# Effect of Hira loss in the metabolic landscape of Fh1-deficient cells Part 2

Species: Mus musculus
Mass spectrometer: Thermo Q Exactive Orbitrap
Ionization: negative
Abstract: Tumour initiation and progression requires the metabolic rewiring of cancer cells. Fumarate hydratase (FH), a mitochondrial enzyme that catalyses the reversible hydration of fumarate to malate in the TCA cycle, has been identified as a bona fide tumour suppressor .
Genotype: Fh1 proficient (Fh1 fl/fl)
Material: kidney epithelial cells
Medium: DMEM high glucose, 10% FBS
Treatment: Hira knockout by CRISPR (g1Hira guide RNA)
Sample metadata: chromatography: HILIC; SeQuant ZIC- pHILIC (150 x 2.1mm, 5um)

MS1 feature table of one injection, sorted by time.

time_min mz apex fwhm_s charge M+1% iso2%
10.47 342.135 1.7e5 10 - - -
10.47 95.025 1.6e5 9 - - -
10.47 188.104 1.3e5 9 - - -
10.47 311.100 1.2e5 8 - - -
10.47 208.057 1.0e5 14 - - -
10.47 134.895 9.2e4 9 - - -
10.47 174.947 7.8e4 10 - - -
10.49 102.056 9.0e5 14 1 6 -
10.49 299.097 5.8e5 10 - - -
10.49 692.253 2.6e5 13 1 31 -
10.49 487.179 2.4e5 18 - - -
10.49 193.035 1.9e5 15 - - -
10.49 735.290 1.7e5 10 - - -
10.49 467.149 1.2e5 9 - - -
10.49 365.136 1.2e5 14 - - -
10.49 644.161 1.0e5 11 - - -
10.49 341.109 8.6e4 9 - - -
10.49 292.059 6.6e4 10 - - -
10.49 153.092 6.5e4 25 - - -
10.51 164.072 1.2e5 20 - - -
10.51 510.185 8.8e4 9 - - -
10.51 568.241 8.4e4 15 - - -
10.51 126.020 6.9e4 18 - - -
10.53 100.004 8.0e4 16 - - -
10.53 109.030 6.7e4 11 - - -
10.55 85.030 5.4e5 21 - - -
10.55 335.095 2.3e5 14 - - -
10.55 230.039 1.5e5 14 - - -
10.55 222.122 8.0e4 24 - - -
10.57 229.044 9.1e4 30 - - -
10.59 249.055 8.4e5 14 1 8 -
10.59 334.106 3.4e5 11 - - -
10.59 322.114 1.6e5 15 - - -
10.59 136.040 7.7e4 18 - - -
10.59 94.993 7.0e4 23 - - -
10.59 171.078 6.8e4 18 - - -
10.59 356.088 6.8e4 9 - - -
10.62 115.040 5.6e5 66 1 8 -
10.62 207.036 1.8e5 11 - - -
10.62 71.014 1.0e5 28 - - -
